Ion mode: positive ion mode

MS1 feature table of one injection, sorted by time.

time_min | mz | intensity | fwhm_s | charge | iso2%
0.48 | 297.090 | 2.9e1 | 11 | - | -
0.48 | 302.869 | 1.6e1 | 7 | - | -
0.48 | 380.851 | 1.1e1 | 15 | - | -
0.49 | 112.963 | 9.1e0 | 7 | - | -
0.49 | 113.944 | 8.9e0 | 28 | - | -
0.49 | 144.999 | 6.1e0 | 8 | - | -
0.49 | 155.014 | 5.9e0 | 14 | - | -
0.51 | 114.962 | 3.0e1 | 28 | - | -
0.51 | 117.964 | 2.5e1 | 14 | - | -
0.53 | 154.971 | 2.9e1 | 22 | - | -
0.56 | 110.979 | 1.0e1 | 12 | - | -
0.56 | 116.960 | 9.1e0 | 7 | - | -
0.58 | 298.087 | 8.1e0 | 7 | - | -
0.60 | 300.873 | 1.3e1 | 4 | - | -
0.60 | 113.968 | 1.0e1 | 12 | - | -
0.60 | 211.436 | 8.1e0 | 18 | - | -
0.60 | 305.857 | 5.1e0 | 10 | - | -
0.61 | 138.978 | 1.5e1 | 9 | - | -
0.65 | 147.957 | 2.8e1 | 7 | - | -
0.73 | 130.971 | 2.3e1 | 8 | - | -
0.90 | 139.920 | 3.2e1 | 4 | - | -
0.94 | 143.038 | 3.3e1 | 8 | - | -
0.95 | 134.046 | 2.5e1 | 7 | - | -
0.95 | 129.023 | 1.6e1 | 14 | - | -
1.00 | 415.008 | 2.4e1 | 12 | - | -
1.00 | 245.010 | 2.0e1 | 11 | - | -
1.04 | 836.127 | 2.8e1 | 9 | - | -
1.04 | 345.983 | 1.9e1 | 5 | - | -
1.04 | 438.999 | 1.2e1 | 7 | - | -
1.05 | 836.115 | 2.1e1 | 8 | - | -
1.05 | 145.058 | 2.0e1 | 7 | - | -
1.05 | 219.107 | 1.7e1 | 8 | - | -
1.05 | 169.982 | 1.3e1 | 4 | - | -
1.07 | 321.972 | 1.7e1 | 6 | - | -
1.07 | 105.113 | 1.3e1 | 11 | - | -
1.09 | 624.998 | 2.3e1 | 8 | - | -
1.09 | 471.021 | 1.1e1 | 10 | - | -
1.11 | 628.018 | 3.4e1 | 7 | - | -
1.11 | 238.957 | 2.0e1 | 8 | - | -
1.11 | 491.992 | 1.8e1 | 13 | - | -
1.11 | 479.979 | 1.4e1 | 8 | - | -
1.12 | 336.981 | 2.7e1 | 7 | - | -
1.12 | 247.047 | 2.7e1 | 10 | - | -
1.12 | 137.971 | 1.1e1 | 8 | - | -
1.12 | 126.971 | 8.1e0 | 15 | - | -
1.14 | 236.962 | 2.8e1 | 12 | - | -
1.14 | 310.973 | 1.3e1 | 8 | - | -
1.16 | 343.981 | 1.6e1 | 10 | - | -
1.16 | 969.018 | 1.4e1 | 8 | - | -
1.17 | 125.975 | 1.2e1 | 9 | - | -
1.17 | 245.022 | 6.1e0 | 6 | - | -
1.19 | 103.963 | 9.1e0 | 13 | - | -
1.21 | 297.092 | 2.1e1 | 18 | - | -
1.21 | 100.510 | 1.1e1 | 13 | - | -
1.24 | 244.101 | 2.8e1 | 11 | - | -
1.24 | 141.963 | 2.1e1 | 11 | - | -
1.24 | 154.974 | 2.0e1 | 5 | - | -
1.24 | 195.939 | 1.1e1 | 7 | - | -
1.24 | 157.981 | 6.4e0 | 10 | - | -
1.26 | 380.851 | 6.9e0 | 12 | - | -
1.28 | 686.036 | 3.3e1 | 5 | - | -
1.28 | 720.040 | 3.1e1 | 21 | - | -
1.28 | 139.993 | 2.0e1 | 18 | - | -
1.28 | 140.958 | 9.4e0 | 12 | - | -
1.29 | 145.054 | 1.9e1 | 19 | - | -
1.29 | 308.991 | 1.6e1 | 8 | - | -
1.29 | 134.051 | 9.1e0 | 10 | - | -
1.31 | 704.029 | 1.4e1 | 8 | - | -
1.31 | 137.968 | 9.1e0 | 9 | - | -
1.31 | 442.120 | 9.1e0 | 4 | - | -
1.33 | 460.041 | 2.6e1 | 5 | - | -
1.33 | 968.997 | 1.6e1 | 7 | - | -
1.33 | 398.054 | 1.6e1 | 8 | - | -
1.33 | 124.041 | 1.3e1 | 4 | - | -
1.33 | 416.027 | 1.0e1 | 7 | - | -
1.33 | 145.050 | 9.1e0 | 10 | - | -
1.34 | 491.993 | 2.7e1 | 4 | - | -
1.34 | 117.963 | 2.7e1 | 5 | - | -
1.34 | 702.032 | 2.2e1 | 16 | - | -
1.34 | 231.007 | 2.0e1 | 12 | - | -
1.34 | 532.992 | 1.5e1 | 7 | - | -
1.34 | 113.968 | 1.1e1 | 9 | - | -
1.36 | 497.988 | 3.0e1 | 17 | - | -
1.38 | 700.040 | 3.2e1 | 20 | - | -
1.38 | 186.988 | 2.7e1 | 8 | - | -
1.38 | 414.036 | 1.8e1 | 7 | - | -
1.38 | 182.972 | 1.4e1 | 15 | - | -
1.38 | 143.037 | 1.3e1 | 7 | - | -
1.39 | 102.056 | 1.1e1 | 10 | - | -
1.41 | 154.977 | 1.6e1 | 10 | - | -
1.41 | 185.991 | 8.1e0 | 6 | - | -
1.45 | 118.087 | 1.3e1 | 6 | - | -
1.45 | 115.046 | 1.1e1 | 9 | - | -
1.46 | 361.947 | 2.9e1 | 5 | - | -
1.50 | 467.984 | 3.2e1 | 10 | - | -
1.50 | 424.988 | 2.4e1 | 6 | - | -
1.50 | 340.096 | 2.3e1 | 5 | - | -
1.50 | 811.922 | 1.8e1 | 7 | - | -
1.50 | 508.970 | 1.5e1 | 8 | - | -
1.51 | 1368.128 | 2.6e1 | 4 | - | -
1.51 | 360.953 | 1.7e1 | 12 | - | -
1.51 | 807.921 | 1.6e1 | 9 | - | -
1.53 | 414.029 | 3.3e1 | 6 | - | -
1.53 | 456.139 | 2.9e1 | 8 | - | -
1.53 | 1058.953 | 2.6e1 | 8 | - | -
1.53 | 589.989 | 2.4e1 | 8 | - | -
1.53 | 189.047 | 1.2e1 | 8 | - | -
1.55 | 292.999 | 2.7e1 | 10 | - | -
1.55 | 147.078 | 2.3e1 | 15 | - | -
1.55 | 836.105 | 2.2e1 | 8 | - | -
1.55 | 460.039 | 2.1e1 | 7 | - | -
1.56 | 145.053 | 2.4e1 | 5 | - | -
1.56 | 346.133 | 1.1e1 | 7 | - | -
1.58 | 277.040 | 3.4e1 | 9 | - | -
1.58 | 256.138 | 1.7e1 | 5 | - | -
1.60 | 223.076 | 1.1e1 | 9 | - | -
1.60 | 477.920 | 5.4e0 | 6 | - | -
1.63 | 115.966 | 2.6e1 | 10 | - | -
1.63 | 233.979 | 2.5e1 | 6 | - | -
1.65 | 148.070 | 1.2e1 | 14 | - | -
1.65 | 103.965 | 1.1e1 | 27 | - | -
1.67 | 114.959 | 2.1e1 | 7 | - | -
1.67 | 140.960 | 1.8e1 | 18 | - | -
1.67 | 120.071 | 7.1e0 | 11 | - | -
1.68 | 281.059 | 2.3e1 | 22 | - | -
1.68 | 102.968 | 9.1e0 | 11 | - | -
1.70 | 391.293 | 6.1e0 | 7 | - | -
1.70 | 110.014 | 5.1e0 | 7 | - | -
1.70 | 420.903 | 3.0e0 | 5 | - | -
1.72 | 148.065 | 1.2e1 | 12 | - | -
1.72 | 179.073 | 6.1e0 | 10 | - | -
1.72 | 112.957 | 3.0e0 | 8 | - | -
1.73 | 139.993 | 3.4e1 | 37 | - | -
1.73 | 147.954 | 2.3e1 | 11 | - | -
1.73 | 189.043 | 1.1e1 | 9 | - | -
1.73 | 128.956 | 1.1e1 | 14 | - | -
1.73 | 117.937 | 8.0e0 | 17 | - | -
1.73 | 108.964 | 7.1e0 | 8 | - | -
1.73 | 183.968 | 6.1e0 | 6 | - | -
1.75 | 142.997 | 3.4e1 | 13 | - | -
1.75 | 182.970 | 1.8e1 | 24 | - | -
1.77 | 111.012 | 1.1e1 | 5 | - | -
1.79 | 128.035 | 7.1e0 | 8 | - | -
1.79 | 116.978 | 5.6e0 | 6 | - | -
1.80 | 137.967 | 1.9e1 | 17 | - | -
1.80 | 147.960 | 1.9e1 | 4 | - | -
1.80 | 101.014 | 8.1e0 | 9 | - | -
1.80 | 178.040 | 7.3e0 | 5 | - | -
1.82 | 140.955 | 1.7e1 | 11 | - | -
1.82 | 115.042 | 1.2e1 | 5 | - | -
1.82 | 391.297 | 9.1e0 | 13 | - | -
1.82 | 126.968 | 9.1e0 | 7 | - | -
1.82 | 119.964 | 5.1e0 | 7 | - | -
1.85 | 358.102 | 9.1e0 | 7 | - | -
1.85 | 299.076 | 5.1e0 | 9 | - | -
1.85 | 124.959 | 5.1e0 | 7 | - | -
1.85 | 118.089 | 5.1e0 | 10 | - | -
1.87 | 267.907 | 1.1e1 | 12 | - | -
1.87 | 272.891 | 5.1e0 | 12 | - | -
1.89 | 241.160 | 1.3e1 | 6 | - | -
1.89 | 411.013 | 1.2e1 | 9 | - | -
1.90 | 500.125 | 3.2e1 | 7 | - | -
1.90 | 137.972 | 1.6e1 | 7 | - | -
1.90 | 178.994 | 7.1e0 | 13 | - | -
1.90 | 320.970 | 5.1e0 | 7 | - | -
1.92 | 113.967 | 2.5e1 | 10 | - | -
1.94 | 161.976 | 8.1e0 | 9 | - | -
1.96 | 142.999 | 1.8e1 | 12 | - | -
1.96 | 383.856 | 7.1e0 | 11 | - | -
1.97 | 292.053 | 7.1e0 | 4 | - | -
1.99 | 127.046 | 1.0e1 | 6 | - | -
1.99 | 163.970 | 5.1e0 | 8 | - | -
1.99 | 108.518 | 4.1e0 | 5 | - | -
2.01 | 358.111 | 1.0e1 | 8 | - | -
2.06 | 142.994 | 2.4e1 | 27 | - | -
2.06 | 496.145 | 1.8e1 | 8 | - | -
2.06 | 178.997 | 9.1e0 | 13 | - | -
2.06 | 224.003 | 7.1e0 | 16 | - | -
2.07 | 182.971 | 2.5e1 | 11 | - | -
2.07 | 161.969 | 1.1e1 | 7 | - | -
2.07 | 119.963 | 7.1e0 | 9 | - | -
2.09 | 109.970 | 8.1e0 | 9 | - | -
2.09 | 297.874 | 6.1e0 | 7 | - | -
2.09 | 153.967 | 4.1e0 | 6 | - | -
2.11 | 185.987 | 1.1e1 | 9 | - | -
2.14 | 101.510 | 2.0e1 | 23 | - | -
2.14 | 114.964 | 1.8e1 | 19 | - | -
2.14 | 515.143 | 7.1e0 | 10 | - | -
2.14 | 133.059 | 6.1e0 | 9 | - | -
2.16 | 261.152 | 2.1e1 | 6 | - | -
2.18 | 155.971 | 1.1e1 | 9 | - | -
2.18 | 110.977 | 1.1e1 | 9 | - | -
2.18 | 411.131 | 6.6e0 | 7 | - | -
2.19 | 133.978 | 2.8e1 | 36 | - | -
2.19 | 159.968 | 6.1e0 | 9 | - | -
2.21 | 146.961 | 1.4e1 | 11 | - | -
2.21 | 223.068 | 9.5e0 | 8 | - | -
2.21 | 135.975 | 9.1e0 | 5 | - | -
2.23 | 116.972 | 1.0e1 | 9 | - | -
2.23 | 102.012 | 4.1e0 | 10 | - | -
2.28 | 323.072 | 3.2e1 | 5 | 2 | -
2.28 | 138.982 | 3.1e1 | 30 | - | -
2.28 | 126.975 | 1.2e1 | 14 | - | -
2.28 | 299.096 | 8.1e0 | 4 | - | -
2.31 | 108.519 | 9.1e0 | 16 | - | -
2.31 | 179.078 | 5.1e0 | 9 | - | -
2.33 | 154.972 | 3.4e1 | 39 | - | -
2.33 | 302.861 | 8.1e0 | 9 | - | -
2.33 | 307.591 | 6.5e0 | 8 | - | -
2.35 | 124.963 | 6.1e0 | 11 | - | -
2.36 | 132.013 | 2.5e1 | 5 | - | -
2.36 | 236.955 | 9.4e0 | 10 | - | -
2.36 | 111.020 | 8.3e0 | 17 | - | -
2.40 | 101.014 | 2.1e1 | 31 | - | -
2.40 | 384.859 | 9.1e0 | 10 | - | -
2.40 | 223.079 | 7.1e0 | 16 | - | -
2.40 | 149.993 | 4.1e0 | 10 | - | -
2.41 | 304.854 | 6.1e0 | 5 | - | -
2.43 | 298.089 | 6.1e0 | 4 | - | -
2.43 | 145.050 | 5.3e0 | 8 | - | -
2.43 | 110.976 | 5.1e0 | 7 | - | -
2.45 | 130.971 | 1.7e1 | 24 | - | -
2.45 | 155.976 | 9.1e0 | 11 | - | -
2.45 | 338.838 | 6.1e0 | 6 | - | -
2.47 | 267.914 | 1.2e1 | 8 | - | -
2.47 | 308.094 | 1.2e1 | 8 | - | -
2.47 | 116.973 | 9.1e0 | 9 | - | -
2.50 | 113.945 | 1.1e1 | 3 | - | -
2.53 | 109.970 | 6.1e0 | 12 | - | -
2.55 | 146.966 | 6.1e0 | 6 | - | -
2.57 | 237.037 | 2.4e1 | 6 | - | -
2.57 | 527.987 | 9.1e0 | 5 | - | -
2.60 | 368.110 | 3.4e1 | 5 | - | -
2.60 | 119.965 | 1.6e1 | 12 | - | -
2.60 | 135.975 | 1.5e1 | 14 | - | -
2.62 | 108.963 | 1.0e1 | 6 | - | -
2.64 | 113.969 | 2.2e1 | 23 | - | -
2.64 | 158.010 | 1.1e1 | 9 | - | -
2.64 | 149.934 | 6.1e0 | 8 | - | -
2.65 | 267.908 | 1.5e1 | 10 | - | -
2.65 | 281.061 | 1.4e1 | 4 | - | -
2.65 | 313.916 | 1.0e1 | 16 | - | -
2.65 | 176.973 | 5.1e0 | 10 | - | -
2.67 | 146.069 | 2.4e1 | 7 | - | -
2.67 | 178.998 | 1.5e1 | 5 | - | -
2.67 | 109.973 | 7.1e0 | 7 | - | -
2.69 | 113.947 | 1.1e1 | 6 | - | -
2.70 | 100.961 | 1.2e1 | 13 | - | -
2.72 | 108.967 | 1.4e1 | 14 | - | -
2.72 | 149.027 | 9.1e0 | 3 | - | -
2.72 | 126.971 | 9.1e0 | 18 | - | -
2.74 | 124.965 | 9.1e0 | 4 | - | -
2.75 | 114.973 | 1.3e1 | 17 | - | -
2.77 | 103.968 | 7.9e0 | 14 | - | -
2.79 | 236.948 | 1.0e1 | 8 | - | -
2.81 | 307.084 | 1.5e1 | 9 | - | -
2.81 | 159.972 | 7.1e0 | 10 | - | -
2.82 | 182.969 | 2.3e1 | 13 | - | -
2.82 | 223.999 | 5.1e0 | 9 | - | -
2.84 | 101.014 | 2.1e1 | 7 | - | -
2.84 | 178.996 | 1.6e1 | 13 | - | -
2.86 | 185.987 | 1.6e1 | 14 | - | -
2.86 | 110.976 | 1.0e1 | 18 | - | -
2.86 | 127.039 | 5.1e0 | 8 | - | -
2.87 | 195.035 | 2.7e1 | 6 | - | -
2.87 | 386.859 | 9.1e0 | 9 | - | -
2.89 | 147.953 | 1.5e1 | 6 | - | -
2.89 | 108.968 | 1.2e1 | 13 | - | -
2.89 | 124.963 | 4.1e0 | 7 | - | -
2.91 | 101.012 | 2.4e1 | 47 | - | -
2.92 | 140.958 | 3.3e1 | 31 | - | -
2.92 | 382.854 | 1.2e1 | 8 | - | -
2.92 | 109.972 | 8.9e0 | 7 | - | -
2.94 | 133.980 | 2.9e1 | 50 | - | -
2.94 | 159.966 | 5.1e0 | 6 | - | -
2.96 | 675.228 | 3.5e1 | 6 | - | -
2.98 | 100.013 | 3.2e1 | 15 | - | -
2.98 | 297.097 | 2.8e1 | 7 | - | -
2.98 | 111.021 | 1.7e1 | 12 | - | -
2.98 | 102.509 | 8.0e0 | 6 | - | -
2.99 | 687.050 | 8.1e0 | 9 | - | -
2.99 | 124.961 | 7.9e0 | 21 | - | -
2.99 | 101.098 | 4.1e0 | 5 | - | -
3.03 | 128.956 | 1.5e1 | 28 | - | -
3.03 | 126.976 | 1.2e1 | 9 | - | -
3.03 | 391.290 | 1.1e1 | 8 | - | -
3.03 | 102.020 | 5.1e0 | 7 | - | -
3.04 | 137.969 | 3.4e1 | 52 | - | -
3.04 | 108.964 | 1.4e1 | 13 | - | -
3.04 | 135.977 | 1.3e1 | 11 | - | -
3.06 | 187.930 | 9.1e0 | 9 | - | -
3.06 | 211.438 | 6.1e0 | 13 | - | -
3.08 | 229.164 | 1.9e1 | 10 | - | -
3.08 | 113.945 | 8.1e0 | 10 | - | -
3.09 | 344.115 | 1.2e1 | 6 | - | -
3.11 | 281.061 | 1.3e1 | 11 | - | -
3.11 | 236.951 | 1.3e1 | 11 | - | -
3.13 | 154.970 | 2.4e1 | 8 | - | -
3.15 | 128.034 | 6.1e0 | 7 | - | -
3.18 | 221.101 | 1.2e1 | 6 | - | -
3.23 | 109.032 | 1.0e1 | 11 | - | -
3.26 | 101.011 | 2.1e1 | 12 | - | -
3.28 | 119.963 | 1.3e1 | 31 | - | -
3.28 | 147.957 | 1.1e1 | 12 | - | -
3.30 | 267.904 | 9.1e0 | 8 | - | -
3.40 | 127.045 | 1.7e1 | 8 | - | -
3.40 | 128.957 | 1.4e1 | 8 | - | -
3.43 | 119.962 | 1.5e1 | 6 | - | -
3.45 | 101.014 | 1.6e1 | 5 | - | -
3.45 | 130.971 | 1.5e1 | 20 | - | -
3.47 | 178.989 | 1.1e1 | 8 | - | -
3.47 | 384.850 | 8.7e0 | 8 | - | -
3.49 | 349.016 | 1.9e1 | 7 | - | -
3.49 | 112.021 | 8.8e0 | 12 | - | -
3.52 | 100.957 | 1.0e1 | 10 | - | -
3.52 | 185.991 | 9.1e0 | 8 | - | -
3.55 | 182.971 | 2.2e1 | 6 | - | -
3.57 | 109.974 | 1.0e1 | 5 | - | -
3.59 | 133.978 | 3.4e1 | 18 | - | -
3.59 | 141.962 | 3.1e1 | 21 | - | -
3.59 | 102.512 | 9.6e0 | 40 | - | -
3.60 | 154.971 | 2.9e1 | 30 | - | -
3.60 | 100.963 | 1.5e1 | 11 | - | -
3.64 | 304.868 | 9.2e0 | 5 | - | -
3.66 | 113.968 | 3.3e1 | 58 | - | -
3.66 | 146.069 | 1.2e1 | 13 | - | -
3.66 | 161.970 | 8.1e0 | 14 | - | -
3.66 | 131.053 | 4.1e0 | 8 | - | -
3.67 | 116.970 | 1.5e1 | 16 | - | -
3.69 | 142.995 | 2.0e1 | 20 | - | -
3.69 | 141.988 | 1.5e1 | 7 | - | -
3.69 | 129.056 | 1.1e1 | 5 | - | -
3.69 | 119.963 | 1.0e1 | 13 | - | -
3.69 | 185.993 | 9.7e0 | 9 | - | -
3.71 | 124.964 | 1.1e1 | 4 | - | -
3.71 | 108.518 | 9.1e0 | 43 | - | -
3.71 | 291.888 | 6.8e0 | 7 | - | -
3.72 | 139.992 | 3.4e1 | 31 | - | -
3.72 | 160.082 | 3.0e1 | 6 | - | -
3.72 | 182.969 | 2.1e1 | 21 | - | -
3.72 | 108.966 | 1.7e1 | 29 | - | -
3.72 | 110.981 | 8.1e0 | 22 | - | -
3.74 | 133.981 | 2.8e1 | 18 | - | -
3.74 | 185.932 | 9.1e0 | 11 | - | -
3.74 | 223.995 | 6.1e0 | 6 | - | -
3.76 | 108.522 | 6.1e0 | 7 | - | -
3.79 | 109.969 | 6.1e0 | 6 | - | -
3.81 | 139.995 | 3.3e1 | 10 | - | -
3.81 | 125.971 | 2.0e1 | 15 | - | -
3.81 | 135.975 | 1.8e1 | 8 | - | -
3.81 | 341.144 | 1.0e1 | 7 | - | -
3.81 | 130.975 | 9.1e0 | 7 | - | -
3.83 | 101.510 | 2.9e1 | 87 | - | -
3.83 | 112.018 | 1.3e1 | 5 | - | -
3.83 | 128.956 | 7.1e0 | 4 | - | -
3.88 | 231.534 | 1.8e1 | 6 | - | -
3.88 | 391.291 | 1.3e1 | 5 | - | -
3.88 | 102.510 | 8.1e0 | 8 | - | -
3.89 | 127.041 | 2.2e1 | 9 | - | -
3.91 | 119.051 | 3.1e1 | 4 | - | -
3.93 | 163.072 | 2.4e1 | 6 | - | -
3.93 | 641.141 | 1.0e1 | 9 | - | -
3.98 | 178.994 | 1.6e1 | 8 | - | -
3.98 | 147.958 | 1.4e1 | 8 | - | -
4.00 | 660.088 | 2.9e1 | 7 | - | -
4.00 | 176.974 | 2.5e1 | 8 | - | -
4.01 | 111.021 | 2.7e1 | 11 | - | -
4.01 | 161.067 | 2.5e1 | 5 | - | -
4.01 | 429.051 | 2.3e1 | 8 | - | -
4.01 | 102.507 | 9.1e0 | 9 | - | -
4.01 | 155.975 | 7.1e0 | 9 | - | -
4.01 | 223.995 | 5.1e0 | 6 | - | -
4.05 | 128.956 | 1.7e1 | 9 | - | -
4.05 | 195.066 | 1.6e1 | 3 | - | -
4.06 | 237.083 | 3.4e1 | 3 | - | -
4.06 | 113.967 | 2.8e1 | 31 | - | -
4.08 | 360.169 | 2.9e1 | 3 | - | -
4.08 | 141.959 | 2.0e1 | 8 | - | -
4.10 | 133.979 | 3.1e1 | 13 | - | -
4.12 | 130.969 | 1.6e1 | 8 | - | -
4.12 | 187.934 | 1.3e1 | 9 | - | -
4.12 | 297.081 | 1.1e1 | 10 | - | -
4.15 | 227.035 | 2.8e1 | 4 | - | -
4.17 | 154.973 | 3.1e1 | 21 | - | -
4.18 | 101.012 | 3.2e1 | 53 | - | -
4.20 | 108.964 | 1.7e1 | 23 | - | -
4.22 | 139.990 | 2.5e1 | 11 | - | -
4.25 | 666.242 | 2.4e1 | 4 | - | -
4.27 | 135.974 | 1.5e1 | 7 | - | -
4.29 | 175.090 | 2.7e1 | 5 | - | -
4.30 | 480.180 | 3.1e1 | 4 | - | -
4.30 | 182.967 | 1.8e1 | 10 | - | -
4.30 | 126.970 | 9.1e0 | 7 | - | -
4.30 | 300.869 | 8.1e0 | 6 | - | -
4.34 | 101.967 | 3.1e1 | 11 | - | -
4.34 | 147.955 | 1.8e1 | 10 | - | -
4.40 | 847.208 | 2.8e1 | 6 | - | -
4.40 | 876.211 | 2.3e1 | 6 | - | -
4.40 | 1011.101 | 2.0e1 | 10 | - | -
4.40 | 761.080 | 1.8e1 | 6 | - | -
